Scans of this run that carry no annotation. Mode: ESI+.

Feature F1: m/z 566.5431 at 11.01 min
93.080=6, 152.105=9, 184.069=5, 199.163=6, 236.225=10, 252.271=12, 254.113=7, 254.264=7, 264.264=100, 265.264=30, 267.259=5, 281.289=8, 282.275=19, 283.274=8, 310.302=10, 311.328=6, 354.290=6, 502.405=6, 548.522=6, 550.409=5

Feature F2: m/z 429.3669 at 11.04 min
109.101=7, 128.063=5, 135.081=6, 135.118=8, 137.096=7, 139.043=5, 149.095=19, 161.098=16, 163.114=12, 165.090=100, 167.069=29, 175.107=8, 176.084=9, 177.091=61, 179.110=17, 187.114=6, 188.088=5, 189.089=12, 191.106=27, 193.089=9, 203.107=14, 204.112=10, 205.120=7, 219.140=9, 221.165=5, 383.358=6, 427.226=5, 429.362=6

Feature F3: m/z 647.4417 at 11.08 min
123.049=8, 149.067=13, 183.061=9, 211.059=18, 211.087=8, 217.118=8, 219.137=9, 229.068=19, 230.071=11, 233.189=8, 262.250=29, 264.265=24, 286.131=16, 304.150=19, 322.176=9, 350.148=9, 378.225=10, 379.238=8, 398.271=8, 406.217=12, 423.192=11, 490.352=15, 491.341=8, 535.324=10, 587.447=10, 588.431=17, 588.475=12, 647.442=100

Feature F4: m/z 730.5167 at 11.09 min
93.073=3, 124.998=4, 127.003=4, 146.981=4, 184.072=100, 185.082=4, 237.077=7, 237.141=4, 238.075=3, 239.089=12, 248.132=4, 251.242=3, 294.130=6, 297.092=6, 337.273=9, 338.280=6, 339.288=12, 340.289=3, 365.289=3, 388.216=3, 390.276=8, 391.276=5, 477.311=10, 589.539=6, 727.519=3, 728.486=4, 728.554=4, 730.518=22

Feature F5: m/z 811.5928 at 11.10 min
101.118=4, 104.110=5, 146.982=11, 164.993=5, 184.073=100, 185.075=6, 339.304=3, 366.383=5, 526.326=4, 603.527=6, 605.536=7, 625.505=4, 626.535=4, 627.527=16, 631.529=3, 671.509=3, 749.501=5, 750.505=3, 751.504=8, 752.512=3, 808.573=10, 809.571=3

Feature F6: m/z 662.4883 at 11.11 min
265.172=7, 304.020=6, 347.178=7, 420.306=8, 421.303=7, 453.181=6, 532.360=5, 550.363=17, 601.462=7, 602.458=7, 660.504=8, 662.496=100

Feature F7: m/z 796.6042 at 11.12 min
136.051=3, 161.130=3, 164.011=3, 165.021=3, 184.073=100, 185.077=5, 185.129=4, 310.131=3, 423.214=3, 504.342=2, 527.314=3, 573.474=2, 609.501=3, 611.561=4, 613.500=4, 651.531=3, 653.536=4, 656.560=3, 735.520=18, 736.533=6, 737.530=3, 739.571=3, 755.500=3, 774.571=4, 792.583=3, 793.589=4, 794.499=3, 794.596=8

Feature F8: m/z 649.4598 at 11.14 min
177.113=3, 195.065=5, 196.069=3, 199.112=4, 213.073=19, 214.076=6, 215.089=4, 252.265=8, 264.237=3, 264.265=5, 265.275=4, 273.198=3, 282.274=11, 286.134=3, 309.185=6, 350.151=4, 366.371=4, 379.307=4, 426.208=3, 479.350=3, 535.339=7, 537.336=22, 538.329=6, 589.441=4, 598.586=4, 611.603=4, 647.443=36, 649.461=100

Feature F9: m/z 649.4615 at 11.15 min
121.065=2, 183.067=2, 207.064=2, 209.107=2, 211.057=5, 213.075=8, 214.078=6, 250.253=4, 251.254=2, 262.248=5, 263.261=2, 264.267=17, 280.256=5, 282.278=3, 313.107=3, 406.217=3, 407.198=4, 425.354=2, 426.230=2, 475.278=4, 478.315=3, 535.319=4, 537.332=26, 538.342=10, 589.436=8, 590.449=3, 647.447=22, 649.457=100

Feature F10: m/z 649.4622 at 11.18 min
183.066=5, 195.146=6, 213.074=18, 214.080=4, 240.134=2, 252.267=8, 262.249=2, 263.270=2, 264.270=13, 265.278=7, 282.279=4, 304.282=3, 335.265=3, 350.155=2, 365.178=3, 409.208=2, 425.208=3, 426.215=3, 477.329=4, 478.322=2, 535.317=11, 537.339=19, 538.346=6, 547.480=3, 589.442=7, 592.505=2, 647.446=15, 649.458=100

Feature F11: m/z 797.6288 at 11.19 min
137.131=4, 164.011=8, 184.074=100, 185.076=29, 195.007=5, 253.100=3, 308.150=4, 310.142=5, 361.278=4, 423.236=6, 444.256=6, 459.245=4, 589.552=12, 598.501=3, 611.527=5, 654.551=3, 672.494=3, 728.555=4, 735.529=16, 736.539=9, 737.528=4, 737.588=3, 756.471=4, 793.592=6, 794.502=5, 794.585=6, 795.610=17, 797.619=10

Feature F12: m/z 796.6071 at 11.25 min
86.099=8, 146.981=9, 164.014=5, 184.073=100, 185.082=4, 357.161=5, 363.984=3, 406.257=4, 449.246=5, 481.348=4, 488.212=4, 589.568=5, 590.552=4, 608.414=3, 624.540=4, 649.501=4, 654.533=4, 655.573=5, 735.526=24, 736.540=13, 737.540=4, 738.346=4, 739.463=5, 755.499=4, 756.510=4, 794.482=4, 794.596=29, 796.616=14

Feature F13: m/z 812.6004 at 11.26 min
124.997=3, 126.008=3, 146.982=15, 184.074=100, 185.076=12, 186.080=4, 243.205=4, 266.250=3, 418.271=3, 464.218=3, 504.351=3, 605.560=5, 623.501=5, 626.498=4, 627.533=5, 628.525=6, 629.569=3, 631.502=3, 725.491=3, 743.562=4, 750.528=4, 751.511=9, 752.507=8, 752.566=3, 755.484=3, 757.545=4, 809.578=7, 810.593=12

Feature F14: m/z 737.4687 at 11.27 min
105.075=1, 160.118=1, 170.115=1, 184.073=41, 185.076=5, 186.149=1, 221.150=1, 234.150=1, 256.210=2, 262.142=2, 288.124=1, 291.142=1, 293.096=1, 306.126=1, 308.147=14, 309.153=1, 324.141=2, 327.225=1, 327.259=1, 330.234=1, 361.276=1, 478.336=1, 491.364=1, 681.472=1, 683.522=1, 734.572=1, 735.582=1, 737.469=100

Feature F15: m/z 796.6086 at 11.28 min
111.123=6, 120.964=4, 125.131=5, 146.984=9, 184.072=100, 184.130=4, 195.003=11, 339.281=5, 356.283=5, 398.151=4, 459.254=5, 575.494=6, 590.544=6, 591.577=6, 597.486=5, 611.523=9, 613.453=4, 653.543=8, 657.521=10, 735.509=10, 736.526=14, 737.533=10, 751.555=5, 753.492=5, 760.572=5, 793.571=5, 794.589=14, 796.604=14

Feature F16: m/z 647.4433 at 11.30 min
149.060=4, 183.068=3, 193.050=7, 196.100=5, 209.120=5, 211.060=27, 213.080=6, 229.074=9, 262.251=8, 264.260=4, 303.189=4, 323.189=3, 364.181=4, 391.269=5, 405.738=4, 423.190=8, 431.303=5, 445.110=4, 447.302=6, 474.291=10, 475.292=9, 535.332=6, 536.352=4, 537.314=6, 538.346=5, 587.422=23, 589.453=4, 647.450=100

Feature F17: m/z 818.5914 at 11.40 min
138.131=8, 179.109=8, 184.072=100, 389.225=7, 491.358=7, 497.175=10, 565.251=7, 600.489=6, 605.570=7, 615.548=6, 635.518=6, 637.431=6, 747.471=5, 757.516=6, 758.540=6, 759.496=6, 759.544=6, 760.525=5, 810.584=6, 815.515=5, 815.696=6, 818.602=6

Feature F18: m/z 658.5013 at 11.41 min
125.060=4, 177.085=4, 210.070=4, 220.142=4, 225.079=7, 226.076=6, 236.124=4, 255.113=4, 264.122=7, 269.198=5, 270.105=5, 310.159=4, 315.227=4, 317.325=6, 336.329=4, 355.157=6, 373.240=6, 381.261=4, 432.240=11, 434.245=7, 517.328=4, 544.355=31, 546.371=18, 547.376=8, 549.366=6, 631.869=4, 656.479=60, 658.493=100

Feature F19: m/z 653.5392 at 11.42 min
96.044=12, 161.086=11, 163.107=10, 192.138=38, 207.067=9, 220.098=24, 223.087=11, 225.074=18, 236.124=14, 246.116=11, 252.117=11, 262.105=60, 263.119=15, 264.120=100, 265.129=13, 279.084=9, 280.114=36, 282.130=53, 302.309=11, 339.287=12, 370.266=11, 373.235=9, 380.302=9, 388.243=9, 395.291=14, 432.234=21, 544.358=27, 593.463=11

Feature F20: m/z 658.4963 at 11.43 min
123.114=2, 163.147=2, 179.071=4, 225.074=7, 226.076=2, 227.088=5, 235.145=2, 248.128=3, 255.088=2, 264.120=2, 365.160=2, 370.232=3, 377.359=2, 398.431=2, 416.239=6, 432.236=6, 433.235=8, 434.248=8, 435.246=4, 544.359=27, 545.370=5, 545.461=2, 546.375=25, 547.377=12, 549.353=4, 655.499=2, 656.483=62, 658.497=100

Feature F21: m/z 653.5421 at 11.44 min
123.082=7, 141.092=4, 178.047=4, 190.095=6, 191.098=5, 192.136=14, 193.143=4, 216.095=4, 220.095=9, 225.076=8, 238.106=5, 254.148=6, 260.152=4, 262.107=38, 263.107=5, 264.121=100, 265.123=31, 280.117=14, 281.129=5, 282.134=37, 284.137=6, 288.224=4, 295.145=4, 432.242=9, 432.312=5, 544.361=28, 545.362=6, 545.400=6

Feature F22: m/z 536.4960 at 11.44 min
109.099=4, 136.118=4, 250.250=13, 251.253=3, 262.251=100, 262.302=3, 263.252=11, 264.254=3, 280.153=3, 280.258=12, 281.257=3, 282.275=12, 299.291=4, 343.169=4, 500.487=5

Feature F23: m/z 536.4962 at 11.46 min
111.083=5, 121.065=6, 175.109=4, 236.231=3, 250.251=4, 251.250=3, 254.239=4, 262.250=100, 263.257=16, 265.106=6, 280.262=18, 282.275=8, 309.171=7, 337.225=4

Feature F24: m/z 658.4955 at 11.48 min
115.042=1, 123.042=2, 135.075=1, 192.137=1, 207.079=1, 211.113=1, 227.089=4, 251.076=1, 251.195=1, 264.122=3, 266.141=1, 276.115=1, 320.108=1, 322.120=2, 388.247=1, 432.233=1, 434.244=5, 435.239=1, 436.253=1, 544.354=4, 545.363=2, 545.398=1, 546.373=25, 547.380=8, 646.467=1, 655.553=1, 656.484=11, 658.495=100

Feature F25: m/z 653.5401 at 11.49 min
105.074=4, 123.080=4, 133.108=4, 163.119=6, 165.126=5, 168.102=6, 190.120=11, 192.135=26, 193.142=7, 225.070=4, 236.127=4, 237.132=6, 238.115=4, 238.138=8, 246.104=4, 247.147=3, 254.132=3, 262.103=9, 264.121=100, 265.123=13, 266.131=4, 277.214=3, 280.119=5, 282.131=45, 283.135=5, 313.107=4, 351.292=3, 544.339=8

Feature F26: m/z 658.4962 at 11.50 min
85.108=1, 137.098=1, 153.052=1, 165.052=1, 177.088=1, 184.078=1, 199.095=1, 221.041=1, 221.121=1, 227.086=2, 236.122=1, 241.109=1, 264.124=2, 265.121=2, 266.122=1, 267.082=1, 287.096=1, 298.168=1, 322.136=1, 432.220=1, 434.249=4, 459.285=1, 546.373=15, 547.372=7, 548.374=1, 549.378=1, 656.471=4, 658.495=100

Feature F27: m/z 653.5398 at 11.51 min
107.056=4, 116.076=4, 150.089=4, 156.173=3, 165.125=3, 177.098=2, 190.117=4, 191.117=3, 192.138=8, 193.143=4, 208.130=3, 218.113=4, 233.119=3, 233.177=3, 236.125=6, 238.138=3, 239.105=2, 254.134=4, 264.123=100, 265.122=14, 267.136=2, 280.120=2, 282.130=33, 283.136=4, 307.240=2, 325.300=3, 352.216=3, 395.403=2

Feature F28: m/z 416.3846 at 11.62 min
116.050=7, 122.095=5, 124.121=5, 150.091=12, 151.100=14, 153.060=5, 166.064=6, 192.137=7, 236.112=5, 416.381=100

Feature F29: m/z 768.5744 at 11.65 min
86.104=5, 111.120=5, 144.067=4, 146.980=5, 164.007=5, 184.072=100, 185.077=7, 194.995=4, 239.253=4, 264.157=4, 363.283=4, 389.238=5, 421.248=4, 433.227=4, 480.338=4, 563.531=6, 577.514=5, 627.534=14, 628.539=8, 631.556=4, 709.508=25, 710.497=9, 711.513=7, 724.502=4, 725.506=4, 725.638=4, 764.606=4, 768.574=19

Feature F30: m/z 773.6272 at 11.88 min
95.087=3, 97.066=3, 109.106=4, 137.095=3, 164.007=2, 184.075=100, 185.075=8, 197.129=2, 223.083=2, 265.076=3, 265.102=3, 341.297=3, 385.267=2, 390.279=3, 437.162=2, 533.311=2, 629.473=2, 633.514=5, 635.583=2, 650.540=2, 657.611=3, 711.512=2, 729.471=2, 731.491=10, 732.507=4, 770.496=2, 771.493=2, 773.622=3

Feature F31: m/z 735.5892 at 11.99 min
120.973=6, 125.004=5, 146.989=4, 148.995=6, 156.015=4, 184.074=100, 186.081=7, 209.055=5, 233.131=4, 251.142=5, 267.224=5, 279.131=7, 280.152=6, 303.114=5, 365.257=5, 391.264=35, 391.332=4, 392.265=13, 409.273=10, 410.275=4, 493.398=6, 521.395=16, 522.414=7, 539.400=4, 623.453=7, 651.531=10, 679.467=5, 735.588=16

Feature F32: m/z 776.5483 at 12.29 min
120.969=4, 146.001=4, 164.007=7, 184.074=100, 186.077=4, 199.114=4, 267.088=4, 285.094=4, 307.296=6, 337.270=4, 385.275=12, 386.280=5, 387.283=4, 441.249=4, 463.225=7, 464.221=5, 529.212=5, 633.532=9, 637.527=4, 721.473=4, 731.491=11, 732.502=13, 772.609=8, 773.518=8, 773.641=6, 774.545=15, 774.634=5, 776.549=4

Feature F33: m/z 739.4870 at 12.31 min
167.988=4, 184.073=69, 185.074=4, 253.102=4, 257.229=7, 282.274=5, 295.219=4, 303.115=5, 444.283=3, 450.322=4, 462.386=4, 535.264=3, 537.520=7, 548.479=3, 551.505=6, 623.600=3, 627.345=3, 679.469=5, 683.499=9, 684.489=6, 684.705=3, 686.464=4, 696.490=3, 736.515=3, 737.502=4, 739.492=100

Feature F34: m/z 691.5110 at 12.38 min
123.080=4, 139.077=2, 155.106=3, 184.073=19, 213.104=4, 223.092=3, 241.064=3, 317.163=3, 333.139=4, 354.138=4, 354.324=3, 362.232=3, 364.123=3, 412.658=6, 420.297=4, 426.275=5, 449.257=3, 468.275=3, 536.417=3, 577.366=4, 578.382=8, 579.382=11, 579.457=3, 580.386=4, 637.780=3, 689.495=52, 689.741=3, 691.510=100

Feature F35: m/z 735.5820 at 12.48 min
146.984=6, 184.073=100, 184.103=6, 185.079=8, 205.016=4, 239.198=6, 279.127=5, 311.154=5, 391.260=12, 391.303=5, 405.188=5, 409.264=4, 409.318=5, 410.266=4, 452.347=4, 466.351=5, 494.401=6, 521.395=14, 556.498=7, 568.353=6, 623.463=5, 651.573=6, 652.517=4, 732.485=6, 735.591=10

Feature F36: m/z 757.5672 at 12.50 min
111.085=3, 117.092=2, 131.085=4, 135.117=3, 146.980=3, 151.150=3, 175.150=4, 184.074=100, 185.080=3, 242.123=3, 337.268=2, 339.288=9, 363.289=4, 416.287=3, 460.386=3, 516.376=4, 517.384=4, 552.506=4, 571.527=3, 573.490=3, 614.522=3, 614.553=3, 643.523=3, 698.490=2, 754.522=3, 754.627=2, 755.650=3, 757.572=57

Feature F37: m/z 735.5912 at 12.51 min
124.998=7, 146.985=5, 164.009=6, 183.141=6, 184.074=100, 185.079=12, 187.145=6, 233.122=7, 294.128=6, 341.298=6, 391.253=37, 391.332=5, 392.267=15, 410.268=9, 455.234=5, 476.374=6, 493.408=9, 521.391=23, 522.391=5, 577.459=6, 623.457=11, 624.431=10, 651.538=5, 670.626=5, 680.477=6, 732.572=5, 733.531=7, 735.586=15

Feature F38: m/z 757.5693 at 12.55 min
120.978=4, 125.000=4, 157.101=3, 164.015=4, 181.080=5, 184.075=100, 185.081=5, 216.057=5, 237.144=3, 255.203=3, 277.154=5, 337.267=7, 382.231=3, 391.204=4, 392.293=3, 421.315=4, 431.244=4, 560.500=4, 572.463=3, 573.484=3, 645.444=5, 691.512=3, 737.478=3, 757.574=57

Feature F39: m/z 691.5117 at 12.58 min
138.098=4, 153.054=3, 184.075=17, 185.088=3, 241.070=5, 243.076=3, 252.156=3, 259.085=4, 290.259=3, 321.185=5, 330.226=4, 354.120=4, 368.243=3, 577.377=17, 578.383=7, 579.389=14, 580.437=3, 581.429=4, 605.468=2, 688.245=3, 689.424=3, 689.499=100, 689.608=5, 689.704=3, 691.514=95

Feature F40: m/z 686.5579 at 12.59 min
149.061=29, 169.046=38, 180.114=23, 184.073=38, 195.064=34, 221.044=39, 239.054=100, 241.070=66, 257.068=16, 259.094=25, 281.098=23, 295.116=87, 295.161=20, 297.176=23, 309.121=15, 318.198=15, 357.200=22, 369.200=22, 427.286=16, 447.225=16, 449.252=13, 465.236=18, 504.336=13, 560.503=21, 561.546=18, 577.364=71, 578.364=27, 616.488=20

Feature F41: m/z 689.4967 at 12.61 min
125.024=1, 151.155=1, 169.050=2, 169.088=1, 184.075=5, 195.067=1, 197.081=2, 223.066=1, 239.050=1, 240.056=1, 241.069=8, 242.079=1, 259.075=2, 281.132=1, 315.142=2, 353.120=2, 355.176=1, 403.237=1, 447.241=1, 460.310=1, 465.247=7, 466.253=2, 577.373=23, 578.371=10, 579.385=4, 580.397=1, 687.559=1, 689.496=100

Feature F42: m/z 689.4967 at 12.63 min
126.055=5, 184.076=7, 193.088=5, 238.116=4, 240.055=4, 421.258=4, 465.245=6, 466.241=4, 515.480=3, 533.447=3, 557.278=4, 560.501=7, 577.365=18, 578.372=21, 579.383=6, 633.435=5, 687.541=4, 689.492=100

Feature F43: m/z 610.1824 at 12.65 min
149.047=12, 167.059=55, 221.084=35, 225.054=10, 239.093=53, 240.099=21, 241.102=17, 266.999=20, 267.998=14, 268.978=9, 281.049=21, 285.008=26, 286.013=19, 299.059=43, 302.069=10, 303.022=18, 304.020=9, 326.968=23, 355.069=100, 356.070=43, 357.079=20, 358.076=10, 359.019=10, 400.981=11, 415.038=20, 417.024=12, 418.992=31, 419.990=12

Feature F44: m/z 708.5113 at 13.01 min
179.072=5, 184.073=30, 185.080=8, 221.121=7, 239.235=7, 279.178=8, 339.284=6, 350.161=8, 439.199=9, 453.346=5, 457.364=5, 461.319=6, 495.267=45, 496.266=17, 550.293=6, 551.325=54, 552.327=33, 553.330=5, 607.388=100, 608.393=37, 617.569=5, 647.403=6, 663.452=76, 664.452=15, 666.483=7, 689.446=5, 705.530=7

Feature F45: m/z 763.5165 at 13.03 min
86.114=8, 101.075=68, 121.104=7, 164.003=9, 184.073=100, 185.078=29, 186.081=5, 243.173=11, 279.261=10, 329.183=6, 364.934=16, 433.172=7, 463.234=5, 551.325=5, 552.346=5, 577.511=8, 577.540=7, 581.519=5, 622.560=5, 625.521=10, 627.529=10, 631.381=5, 705.479=32, 706.478=11, 707.480=9, 709.512=10, 723.479=10, 725.431=5

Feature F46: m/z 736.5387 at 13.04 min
93.070=10, 95.087=8, 146.984=10, 184.072=100, 196.106=7, 205.126=6, 279.273=8, 283.258=7, 294.291=6, 323.196=7, 363.135=8, 378.394=6, 481.198=6, 549.494=10, 599.510=10, 608.357=5, 667.538=6, 668.512=8, 679.462=8, 734.629=6

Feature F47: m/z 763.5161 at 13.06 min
98.074=4, 98.962=3, 99.097=3, 100.117=8, 101.074=73, 102.130=4, 146.983=12, 184.073=100, 193.161=4, 231.196=6, 339.284=5, 399.226=7, 542.513=4, 560.511=4, 581.493=4, 603.639=5, 607.381=4, 625.543=5, 626.524=4, 664.458=5, 705.487=17, 706.484=12, 707.511=5, 709.539=5, 721.505=3, 723.498=5, 760.472=4, 760.585=5

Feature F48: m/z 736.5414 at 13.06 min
97.101=7, 135.114=5, 141.169=8, 142.096=6, 184.074=100, 186.081=7, 211.092=7, 255.216=7, 266.253=6, 359.278=7, 362.287=10, 379.130=7, 414.222=6, 556.488=7, 592.544=5, 599.496=9, 647.418=7, 664.534=7, 667.533=11, 668.524=16, 670.515=5, 671.593=5, 672.608=6, 679.467=11, 693.465=6, 734.570=10

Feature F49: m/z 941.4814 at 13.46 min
147.110=30, 188.958=26, 318.929=26, 341.300=33, 421.050=28, 492.274=29, 524.352=30, 528.703=28, 603.527=52, 606.547=41, 613.543=28, 670.448=26, 699.454=31, 699.801=26, 746.709=26, 759.417=28, 815.589=49, 832.124=40, 839.238=41, 852.141=32, 862.192=34, 870.119=33, 901.318=32, 912.060=43, 915.913=32, 926.045=32, 939.448=29, 941.478=100

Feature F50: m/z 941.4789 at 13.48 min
133.984=77, 158.040=62, 264.128=57, 292.913=54, 331.033=71, 341.303=100, 359.169=89, 375.233=86, 448.239=79, 457.269=77, 492.465=54, 527.378=66, 563.516=59, 603.504=61, 605.530=75, 606.279=84, 628.534=84, 655.252=54, 702.495=85, 748.730=76, 811.414=65, 813.103=58, 819.611=64, 822.576=57, 881.794=92, 887.986=72, 905.465=54, 908.472=64

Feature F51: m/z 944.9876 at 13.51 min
110.074=35, 136.080=34, 314.926=35, 359.160=41, 359.941=32, 389.175=37, 577.526=34, 598.787=40, 628.549=50, 699.455=37, 784.335=42, 794.639=39, 812.179=33, 838.335=36, 840.604=32, 840.913=57, 856.931=34, 858.571=42, 866.137=34, 877.713=39, 890.239=34, 897.912=37, 923.176=36, 936.434=42, 938.572=32, 941.486=100, 942.482=77, 944.984=66

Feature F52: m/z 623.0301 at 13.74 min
125.996=11, 152.934=12, 166.062=10, 217.083=17, 251.125=12, 264.964=10, 309.158=10, 312.958=12, 326.110=14, 368.945=14, 373.956=12, 413.992=31, 455.991=15, 458.869=12, 475.992=20, 477.988=11, 480.716=12, 497.690=11, 522.513=11, 540.008=51, 541.004=10, 542.026=10, 552.746=14, 562.214=10, 569.896=12, 573.797=11, 586.409=11, 623.028=100

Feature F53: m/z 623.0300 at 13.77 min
137.066=19, 152.055=12, 153.127=14, 165.002=23, 223.086=14, 249.034=18, 285.053=15, 291.953=12, 300.943=11, 346.965=13, 352.942=15, 355.071=11, 392.335=20, 393.975=25, 394.976=11, 411.980=11, 415.975=21, 417.361=17, 420.984=13, 455.977=11, 477.984=39, 484.738=13, 508.787=10, 514.819=10, 529.865=12, 540.003=56, 558.012=33, 623.032=100

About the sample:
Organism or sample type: Homo sapiens
Instrument: maXis
Clinical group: cystic fibrosis
Material: sputum
Extract: ethyl acetate and methanol
Method: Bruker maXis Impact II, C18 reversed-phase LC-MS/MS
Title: Longitudinal CF Sputum Samples
Keywords: Cystic Fibrosis
Accession: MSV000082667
